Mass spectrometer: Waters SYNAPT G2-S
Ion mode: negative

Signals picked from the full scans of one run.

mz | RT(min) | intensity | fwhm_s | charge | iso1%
393.228 | 10.86 | 6.7e2 | 9 | - | -
218.986 | 10.86 | 5.1e2 | 15 | - | -
257.212 | 10.88 | 1.4e3 | 5 | - | -
397.166 | 10.88 | 7.5e2 | 31 | - | -
342.199 | 10.88 | 4.3e2 | 8 | - | -
527.645 | 10.88 | 4.3e2 | 16 | - | -
493.165 | 10.88 | 4.3e2 | 15 | - | -
353.218 | 10.90 | 9.4e2 | 12 | - | -
361.165 | 10.90 | 5.5e2 | 18 | - | -
309.243 | 10.90 | 5.2e2 | 10 | - | -
371.151 | 10.90 | 5.0e2 | 24 | - | -
355.194 | 10.90 | 4.5e2 | 6 | - | -
225.223 | 10.90 | 4.0e2 | 9 | - | -
421.294 | 10.91 | 9.1e2 | 7 | - | -
393.264 | 10.91 | 5.5e2 | 30 | - | -
379.278 | 10.93 | 1.2e3 | 5 | - | -
187.007 | 10.93 | 1.0e3 | 7 | - | -
363.220 | 10.93 | 8.2e2 | 17 | - | -
728.446 | 10.93 | 8.0e2 | 15 | - | -
373.165 | 10.93 | 7.1e2 | 9 | - | -
383.279 | 10.93 | 6.5e2 | 7 | - | -
748.462 | 10.95 | 1.4e3 | 34 | - | -
323.259 | 10.95 | 1.3e3 | 7 | - | -
555.349 | 10.95 | 6.7e2 | 21 | - | -
211.170 | 10.95 | 6.4e2 | 55 | - | -
389.197 | 10.95 | 5.5e2 | 24 | - | -
681.069 | 10.95 | 5.5e2 | 15 | - | -
463.233 | 10.95 | 5.4e2 | 7 | - | -
397.331 | 10.97 | 1.7e3 | 14 | 1 | 26
439.377 | 10.97 | 6.3e2 | 27 | - | -
672.177 | 10.97 | 5.9e2 | 28 | - | -
349.204 | 10.97 | 4.9e2 | 18 | - | -
308.098 | 10.97 | 4.8e2 | 34 | - | -
393.171 | 10.97 | 4.5e2 | 21 | - | -
396.249 | 10.98 | 1.5e3 | 23 | - | -
745.453 | 10.98 | 1.4e3 | 43 | - | -
415.269 | 10.98 | 1.2e3 | 6 | - | -
690.190 | 10.98 | 6.4e2 | 22 | - | -
412.245 | 10.98 | 5.2e2 | 10 | - | -
414.188 | 11.01 | 1.6e3 | 24 | - | -
